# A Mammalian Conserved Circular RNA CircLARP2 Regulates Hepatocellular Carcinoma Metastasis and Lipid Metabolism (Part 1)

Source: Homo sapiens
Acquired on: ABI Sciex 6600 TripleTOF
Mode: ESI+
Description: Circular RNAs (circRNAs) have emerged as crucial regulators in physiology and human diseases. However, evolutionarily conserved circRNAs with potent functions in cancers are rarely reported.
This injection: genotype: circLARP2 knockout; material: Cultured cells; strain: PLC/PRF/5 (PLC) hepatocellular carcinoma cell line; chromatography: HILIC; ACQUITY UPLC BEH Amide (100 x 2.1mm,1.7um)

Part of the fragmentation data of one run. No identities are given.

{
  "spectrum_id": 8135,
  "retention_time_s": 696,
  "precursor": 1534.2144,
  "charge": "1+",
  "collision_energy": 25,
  "msms": [[86.097, 0.035], [184.073, 1.000], [198.088, 0.021], [746.604, 0.092], [772.620, 0.029], [788.614, 0.054], [1534.212, 0.033]]
}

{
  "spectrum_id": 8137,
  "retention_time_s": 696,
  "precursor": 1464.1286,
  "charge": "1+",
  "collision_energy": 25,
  "msms": [[184.073, 1.000], [762.599, 0.215]]
}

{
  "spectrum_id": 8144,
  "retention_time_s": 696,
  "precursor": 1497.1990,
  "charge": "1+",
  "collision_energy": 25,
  "msms": [[86.097, 0.033], [184.073, 1.000], [185.076, 0.077], [734.604, 0.073], [735.610, 0.076], [762.599, 0.042], [763.602, 0.044], [1497.198, 0.062]]
}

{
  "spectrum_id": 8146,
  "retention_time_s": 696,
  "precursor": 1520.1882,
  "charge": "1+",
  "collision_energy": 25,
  "msms": [[86.097, 0.035], [184.073, 1.000], [185.076, 0.026], [732.588, 0.052], [758.604, 0.021], [762.600, 0.025], [788.614, 0.065], [1520.200, 0.034]]
}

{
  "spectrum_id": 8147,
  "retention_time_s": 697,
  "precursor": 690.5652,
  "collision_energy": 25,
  "msms": [[86.097, 0.033], [111.117, 0.259], [113.133, 0.040], [129.127, 0.044], [149.023, 0.672], [167.034, 0.160], [184.073, 1.000], [279.160, 0.025], [327.289, 0.075], [359.066, 0.020], [361.025, 0.040], [362.024, 0.031], [363.024, 0.054], [433.084, 0.036], [549.485, 0.040]]
}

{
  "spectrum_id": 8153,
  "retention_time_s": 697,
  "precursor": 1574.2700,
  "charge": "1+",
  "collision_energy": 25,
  "msms": [[86.097, 0.042], [184.073, 1.000], [185.076, 0.056], [198.088, 0.022], [786.642, 0.020], [788.614, 0.042], [789.618, 0.033]]
}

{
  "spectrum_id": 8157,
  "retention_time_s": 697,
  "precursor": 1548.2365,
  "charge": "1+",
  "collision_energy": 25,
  "msms": [[86.097, 0.034], [184.073, 1.000], [185.076, 0.046], [760.614, 0.062], [788.614, 0.062], [789.617, 0.024], [1548.223, 0.037]]
}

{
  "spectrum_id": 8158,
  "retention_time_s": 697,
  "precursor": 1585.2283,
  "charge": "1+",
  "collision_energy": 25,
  "msms": [[86.097, 0.044], [184.073, 1.000], [185.076, 0.062], [198.088, 0.024], [788.614, 0.053], [789.618, 0.054], [796.620, 0.052], [797.623, 0.055], [1585.231, 0.035]]
}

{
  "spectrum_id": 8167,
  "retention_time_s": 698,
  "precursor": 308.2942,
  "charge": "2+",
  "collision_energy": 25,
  "msms": [[285.006, 0.012], [308.294, 1.000]]
}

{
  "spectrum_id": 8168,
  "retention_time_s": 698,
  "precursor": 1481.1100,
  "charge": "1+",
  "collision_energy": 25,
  "msms": [[86.097, 0.033], [95.086, 0.024], [184.073, 1.000], [185.077, 0.068], [186.076, 0.028], [204.086, 0.062], [264.269, 0.021], [339.289, 0.203], [340.292, 0.058], [361.273, 0.130], [362.276, 0.047], [364.261, 0.022], [387.288, 0.069], [388.292, 0.025], [389.304, 0.024], [390.273, 0.064], [392.291, 0.079], [393.296, 0.026], [734.606, 0.029], [735.604, 0.030], [746.608, 0.034], [747.601, 0.029]]
}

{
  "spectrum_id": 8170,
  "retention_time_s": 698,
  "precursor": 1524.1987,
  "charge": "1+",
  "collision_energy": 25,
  "msms": [[86.097, 0.034], [184.073, 1.000], [185.076, 0.066], [735.608, 0.029], [762.599, 0.122], [1524.205, 0.046]]
}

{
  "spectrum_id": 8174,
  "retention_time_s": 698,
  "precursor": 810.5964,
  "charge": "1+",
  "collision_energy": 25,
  "msms": [[86.097, 0.286], [95.086, 0.028], [146.981, 1.000], [184.073, 0.495], [467.250, 0.027], [605.549, 0.321], [627.531, 0.825], [751.523, 0.579], [810.597, 0.677]]
}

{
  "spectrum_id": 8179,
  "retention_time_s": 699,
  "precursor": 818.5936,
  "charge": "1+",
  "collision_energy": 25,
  "msms": [[86.097, 0.055], [95.086, 0.021], [146.981, 0.032], [184.073, 1.000], [185.076, 0.318], [186.077, 0.285], [187.081, 0.063], [633.580, 0.315], [759.528, 0.055]]
}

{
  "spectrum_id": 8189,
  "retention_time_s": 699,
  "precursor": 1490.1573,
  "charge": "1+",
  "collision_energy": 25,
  "msms": [[86.097, 0.022], [184.073, 1.000], [762.599, 0.028], [788.614, 0.214]]
}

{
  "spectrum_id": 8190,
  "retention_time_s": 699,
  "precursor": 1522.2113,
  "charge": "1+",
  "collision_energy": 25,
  "msms": [[86.097, 0.031], [184.073, 1.000], [185.076, 0.042], [734.603, 0.086], [788.614, 0.054], [1522.209, 0.045]]
}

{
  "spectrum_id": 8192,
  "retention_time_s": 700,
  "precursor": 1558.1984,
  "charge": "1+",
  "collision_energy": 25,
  "msms": [[86.097, 0.039], [184.073, 1.000], [770.604, 0.054], [788.614, 0.082], [1558.215, 0.031]]
}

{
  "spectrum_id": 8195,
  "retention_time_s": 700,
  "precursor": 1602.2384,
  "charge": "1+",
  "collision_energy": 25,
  "msms": [[86.097, 0.041], [184.073, 1.000], [198.089, 0.023], [788.614, 0.106], [814.630, 0.104], [1602.239, 0.027]]
}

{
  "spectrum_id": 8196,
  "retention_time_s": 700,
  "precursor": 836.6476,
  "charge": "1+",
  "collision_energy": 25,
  "msms": [[86.097, 0.227], [146.981, 0.664], [184.073, 1.000], [467.253, 0.033], [631.564, 0.216], [653.546, 0.667], [777.539, 0.439]]
}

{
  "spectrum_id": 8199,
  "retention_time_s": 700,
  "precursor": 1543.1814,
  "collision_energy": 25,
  "msms": [[86.097, 0.029], [184.073, 1.000], [185.077, 0.055], [788.614, 0.030], [789.617, 0.037], [814.629, 0.061], [815.633, 0.062]]
}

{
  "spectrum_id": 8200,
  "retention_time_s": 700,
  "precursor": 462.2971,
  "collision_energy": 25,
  "msms": [[82.091, 0.172], [125.034, 0.193], [155.010, 1.000], [246.847, 0.206], [265.252, 0.459], [301.803, 0.459], [308.294, 0.486], [419.254, 0.275], [419.994, 0.290], [456.499, 0.202], [462.293, 0.953]]
}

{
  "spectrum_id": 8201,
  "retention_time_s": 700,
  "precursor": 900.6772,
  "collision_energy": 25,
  "msms": [[85.029, 0.024], [184.073, 0.026], [224.237, 0.024], [236.237, 0.235], [252.268, 0.104], [254.248, 0.021], [264.268, 1.000], [282.278, 0.094], [292.299, 0.035], [312.325, 0.028], [546.560, 0.039], [558.560, 0.166], [560.576, 0.094], [576.570, 0.209], [900.677, 0.314]]
}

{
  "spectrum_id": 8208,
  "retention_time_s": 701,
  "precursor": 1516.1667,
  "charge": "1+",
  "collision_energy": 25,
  "msms": [[86.097, 0.024], [184.073, 1.000], [788.614, 0.214], [814.631, 0.037]]
}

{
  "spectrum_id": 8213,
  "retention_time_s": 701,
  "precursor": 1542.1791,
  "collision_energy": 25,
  "msms": [[86.097, 0.027], [184.073, 1.000], [185.076, 0.025], [788.614, 0.096], [789.616, 0.026], [814.630, 0.122]]
}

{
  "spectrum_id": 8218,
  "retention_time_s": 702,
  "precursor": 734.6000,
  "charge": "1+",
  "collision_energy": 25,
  "msms": [[86.097, 0.030], [184.073, 1.000], [734.604, 0.046]]
}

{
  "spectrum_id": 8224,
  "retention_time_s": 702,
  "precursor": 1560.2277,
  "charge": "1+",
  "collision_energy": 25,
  "msms": [[86.097, 0.036], [184.073, 1.000], [198.089, 0.021], [746.604, 0.024], [772.619, 0.112], [788.615, 0.068], [1560.227, 0.037]]
}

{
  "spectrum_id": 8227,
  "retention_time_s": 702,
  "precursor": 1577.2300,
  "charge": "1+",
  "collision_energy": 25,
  "msms": [[86.097, 0.036], [184.073, 1.000], [185.076, 0.064], [198.088, 0.020], [788.614, 0.113], [789.618, 0.115], [1577.226, 0.036]]
}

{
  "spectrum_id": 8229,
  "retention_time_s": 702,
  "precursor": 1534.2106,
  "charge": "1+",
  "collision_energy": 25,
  "msms": [[86.097, 0.034], [184.073, 1.000], [746.604, 0.125], [788.614, 0.072], [1534.210, 0.037]]
}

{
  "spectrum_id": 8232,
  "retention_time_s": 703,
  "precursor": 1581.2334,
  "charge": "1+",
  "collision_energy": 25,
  "msms": [[86.097, 0.047], [184.073, 1.000], [185.076, 0.232], [186.077, 0.147], [187.081, 0.021], [198.088, 0.026], [788.615, 0.021], [789.618, 0.055], [790.621, 0.084], [791.624, 0.085], [792.627, 0.048], [1581.238, 0.054]]
}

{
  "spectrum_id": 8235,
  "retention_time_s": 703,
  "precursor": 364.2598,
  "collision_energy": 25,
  "msms": [[84.081, 0.017], [266.284, 0.771], [364.260, 1.000]]
}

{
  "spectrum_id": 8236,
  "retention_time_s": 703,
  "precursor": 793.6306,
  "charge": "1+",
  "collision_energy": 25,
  "msms": [[86.097, 0.062], [125.000, 0.022], [184.073, 1.000], [185.076, 0.281], [186.077, 0.343], [187.081, 0.109], [188.082, 0.034], [262.253, 0.026], [415.320, 0.025], [416.323, 0.037], [793.641, 0.101]]
}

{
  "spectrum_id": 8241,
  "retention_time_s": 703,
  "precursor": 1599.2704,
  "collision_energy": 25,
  "msms": [[86.097, 0.063], [146.981, 0.061], [184.073, 1.000], [198.089, 0.025], [627.531, 0.050], [628.534, 0.039], [751.523, 0.040], [752.526, 0.035], [788.614, 0.077], [810.596, 0.084], [811.594, 0.079], [1599.250, 0.023]]
}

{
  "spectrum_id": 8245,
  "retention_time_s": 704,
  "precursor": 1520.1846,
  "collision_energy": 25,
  "msms": [[86.097, 0.030], [184.073, 1.000], [185.076, 0.044], [732.577, 0.048], [788.615, 0.078], [789.618, 0.022], [1520.188, 0.027]]
}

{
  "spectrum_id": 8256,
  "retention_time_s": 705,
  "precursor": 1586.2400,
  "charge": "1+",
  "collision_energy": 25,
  "msms": [[86.097, 0.040], [184.073, 1.000], [185.076, 0.034], [198.089, 0.024], [772.620, 0.044], [788.615, 0.041], [798.635, 0.062], [814.630, 0.029], [1586.241, 0.032]]
}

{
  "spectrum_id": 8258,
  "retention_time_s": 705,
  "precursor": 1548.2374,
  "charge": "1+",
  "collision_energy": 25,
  "msms": [[86.097, 0.034], [184.073, 1.000], [185.076, 0.035], [760.615, 0.073], [788.614, 0.067], [789.618, 0.024], [1548.222, 0.038]]
}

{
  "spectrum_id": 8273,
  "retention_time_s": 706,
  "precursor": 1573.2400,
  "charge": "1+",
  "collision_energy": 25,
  "msms": [[86.097, 0.037], [184.073, 1.000], [185.076, 0.025], [785.647, 0.031], [788.614, 0.057], [814.630, 0.021], [1573.248, 0.025]]
}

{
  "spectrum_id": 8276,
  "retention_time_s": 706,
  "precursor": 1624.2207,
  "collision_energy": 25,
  "msms": [[86.097, 0.334], [104.107, 0.029], [146.981, 0.648], [184.073, 1.000], [185.076, 0.075], [198.089, 0.124], [467.252, 0.033], [504.345, 0.029], [605.549, 0.140], [627.531, 0.438], [631.564, 0.125], [651.588, 0.032], [653.546, 0.502], [751.523, 0.388], [775.577, 0.031], [777.538, 0.372], [802.631, 0.028], [810.596, 0.835], [811.590, 0.036], [834.651, 0.028], [836.612, 0.807], [1624.228, 0.098]]
}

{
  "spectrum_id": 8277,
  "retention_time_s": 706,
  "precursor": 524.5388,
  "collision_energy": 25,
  "msms": [[83.086, 0.031], [86.097, 0.042], [97.101, 0.044], [104.107, 0.710], [111.117, 0.022], [184.073, 0.965], [256.263, 0.301], [258.109, 0.023], [268.299, 1.000], [286.310, 0.204], [341.306, 0.026], [506.359, 0.129], [506.528, 0.567], [524.540, 0.212]]
}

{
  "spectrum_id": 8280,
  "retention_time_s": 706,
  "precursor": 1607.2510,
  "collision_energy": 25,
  "msms": [[86.097, 0.093], [104.107, 0.025], [146.981, 0.051], [184.073, 1.000], [185.076, 0.173], [186.077, 0.101], [198.088, 0.043], [504.344, 0.034], [653.546, 0.027], [777.538, 0.022], [788.612, 0.021], [789.617, 0.030], [790.622, 0.030], [791.625, 0.030], [810.596, 0.028], [811.593, 0.025], [815.634, 0.021], [816.638, 0.028], [817.640, 0.031], [836.612, 0.047], [837.616, 0.047], [1607.252, 0.050]]
}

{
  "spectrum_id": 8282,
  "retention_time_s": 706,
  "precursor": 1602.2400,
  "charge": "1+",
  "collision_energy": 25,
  "msms": [[86.097, 0.038], [184.073, 1.000], [198.088, 0.021], [788.614, 0.108], [814.630, 0.111], [1602.237, 0.035]]
}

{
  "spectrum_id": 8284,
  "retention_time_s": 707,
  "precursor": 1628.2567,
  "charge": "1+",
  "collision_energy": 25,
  "msms": [[86.097, 0.041], [184.073, 1.000], [198.089, 0.021], [814.630, 0.203], [1628.253, 0.034]]
}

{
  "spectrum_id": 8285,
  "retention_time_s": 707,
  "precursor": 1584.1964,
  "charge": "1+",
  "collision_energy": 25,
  "msms": [[86.097, 0.038], [184.073, 1.000], [788.614, 0.073], [796.619, 0.044], [814.631, 0.098]]
}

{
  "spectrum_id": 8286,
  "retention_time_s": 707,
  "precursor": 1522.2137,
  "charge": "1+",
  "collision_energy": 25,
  "msms": [[86.097, 0.032], [184.073, 1.000], [734.604, 0.138], [788.614, 0.079], [1522.210, 0.043]]
}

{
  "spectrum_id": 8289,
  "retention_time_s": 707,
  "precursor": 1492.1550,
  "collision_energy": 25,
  "msms": [[86.097, 0.022], [184.073, 1.000], [185.076, 0.054], [788.614, 0.113], [789.617, 0.045], [790.619, 0.027]]
}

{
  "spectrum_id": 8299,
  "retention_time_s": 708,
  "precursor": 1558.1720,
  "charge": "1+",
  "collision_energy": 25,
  "msms": [[86.097, 0.028], [184.073, 1.000], [788.614, 0.219]]
}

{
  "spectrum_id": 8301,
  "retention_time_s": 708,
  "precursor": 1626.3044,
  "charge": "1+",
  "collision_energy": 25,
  "msms": [[86.097, 0.059], [104.107, 0.021], [146.981, 0.039], [184.073, 1.000], [185.076, 0.056], [198.089, 0.025], [811.602, 0.024], [812.664, 0.020], [814.631, 0.040], [815.634, 0.038], [837.615, 0.027], [838.623, 0.022]]
}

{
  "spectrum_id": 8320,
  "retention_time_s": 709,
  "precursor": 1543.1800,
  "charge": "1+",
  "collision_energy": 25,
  "msms": [[86.097, 0.041], [184.073, 1.000], [185.077, 0.049], [341.304, 0.033], [342.307, 0.028], [629.549, 0.056], [630.552, 0.105], [631.556, 0.080], [632.557, 0.027], [788.615, 0.031], [789.617, 0.028], [814.639, 0.039], [815.647, 0.036]]
}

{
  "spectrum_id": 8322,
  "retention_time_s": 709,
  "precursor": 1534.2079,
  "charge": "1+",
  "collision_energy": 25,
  "msms": [[86.097, 0.034], [184.073, 1.000], [185.077, 0.024], [198.089, 0.020], [746.604, 0.114], [788.614, 0.076], [1534.210, 0.045]]
}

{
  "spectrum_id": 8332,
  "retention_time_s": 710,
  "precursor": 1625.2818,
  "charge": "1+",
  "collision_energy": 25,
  "msms": [[86.097, 0.077], [104.107, 0.020], [146.981, 0.089], [184.073, 1.000], [198.089, 0.032], [627.531, 0.035], [628.534, 0.025], [653.547, 0.038], [654.550, 0.029], [751.523, 0.028], [752.527, 0.024], [777.538, 0.030], [778.541, 0.025], [810.597, 0.061], [811.600, 0.056], [814.631, 0.073], [836.612, 0.058], [837.615, 0.060], [1625.259, 0.025]]
}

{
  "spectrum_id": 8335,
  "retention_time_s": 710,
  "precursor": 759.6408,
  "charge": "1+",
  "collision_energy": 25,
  "msms": [[86.097, 0.031], [184.073, 1.000], [185.076, 0.063], [618.553, 0.026]]
}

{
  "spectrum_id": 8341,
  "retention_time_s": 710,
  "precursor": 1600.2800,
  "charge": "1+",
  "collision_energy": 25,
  "msms": [[86.097, 0.047], [184.073, 1.000], [185.076, 0.056], [198.089, 0.024], [788.615, 0.027], [789.618, 0.023], [814.631, 0.025], [1600.264, 0.025]]
}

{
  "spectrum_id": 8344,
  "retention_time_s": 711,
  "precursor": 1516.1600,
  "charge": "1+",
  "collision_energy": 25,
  "msms": [[86.097, 0.024], [184.073, 1.000], [605.549, 0.058], [629.549, 0.058], [746.609, 0.021], [788.615, 0.149], [814.643, 0.043]]
}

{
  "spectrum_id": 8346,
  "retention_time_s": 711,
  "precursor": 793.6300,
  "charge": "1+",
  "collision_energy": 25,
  "msms": [[81.070, 0.020], [86.097, 0.057], [120.966, 0.092], [125.000, 0.021], [162.955, 0.023], [164.008, 0.206], [184.073, 1.000], [185.077, 0.095], [186.077, 0.077], [187.081, 0.025], [262.252, 0.025], [341.305, 0.022], [378.276, 0.025], [388.291, 0.025], [415.320, 0.060], [416.323, 0.090], [610.595, 0.027], [630.552, 0.063], [651.535, 0.022], [652.534, 0.399], [750.510, 0.124]]
}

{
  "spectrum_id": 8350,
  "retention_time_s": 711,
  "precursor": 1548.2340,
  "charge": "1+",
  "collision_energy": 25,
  "msms": [[86.097, 0.034], [184.073, 1.000], [198.089, 0.022], [760.617, 0.111], [788.614, 0.077], [1548.220, 0.037]]
}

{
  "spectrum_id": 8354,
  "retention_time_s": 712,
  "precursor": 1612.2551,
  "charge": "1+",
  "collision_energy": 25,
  "msms": [[86.097, 0.057], [104.107, 0.021], [146.981, 0.022], [184.073, 1.000], [185.076, 0.030], [198.089, 0.036], [798.635, 0.089], [814.631, 0.051], [1612.259, 0.034]]
}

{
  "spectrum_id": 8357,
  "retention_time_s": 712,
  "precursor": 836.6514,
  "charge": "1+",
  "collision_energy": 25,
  "msms": [[86.097, 0.279], [95.086, 0.024], [146.981, 0.864], [184.073, 0.353], [467.253, 0.022], [631.565, 0.285], [653.546, 1.000], [777.538, 0.697]]
}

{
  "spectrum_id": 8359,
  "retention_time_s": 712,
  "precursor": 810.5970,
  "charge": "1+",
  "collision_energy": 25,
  "msms": [[86.097, 0.302], [95.086, 0.022], [146.981, 1.000], [184.073, 0.884], [467.253, 0.040], [605.549, 0.329], [627.531, 0.944], [751.523, 0.663], [810.597, 0.772]]
}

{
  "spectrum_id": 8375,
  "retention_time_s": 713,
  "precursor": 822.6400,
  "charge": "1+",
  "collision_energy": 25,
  "msms": [[86.097, 0.037], [184.073, 1.000], [681.580, 0.084], [822.647, 0.060]]
}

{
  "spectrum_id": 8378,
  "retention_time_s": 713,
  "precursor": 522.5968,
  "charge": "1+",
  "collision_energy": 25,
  "msms": [[104.107, 0.008], [184.073, 0.029], [284.293, 0.007], [522.596, 1.000]]
}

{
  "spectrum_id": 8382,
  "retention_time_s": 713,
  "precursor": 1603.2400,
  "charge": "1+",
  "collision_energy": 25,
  "msms": [[86.097, 0.041], [184.073, 1.000], [185.076, 0.065], [788.615, 0.061], [789.618, 0.061], [814.631, 0.060], [815.634, 0.062], [1603.243, 0.043]]
}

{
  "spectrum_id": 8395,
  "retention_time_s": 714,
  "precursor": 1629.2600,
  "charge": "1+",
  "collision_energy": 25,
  "msms": [[86.097, 0.040], [184.073, 1.000], [185.076, 0.062], [198.089, 0.021], [814.630, 0.097], [815.633, 0.098], [1629.258, 0.038]]
}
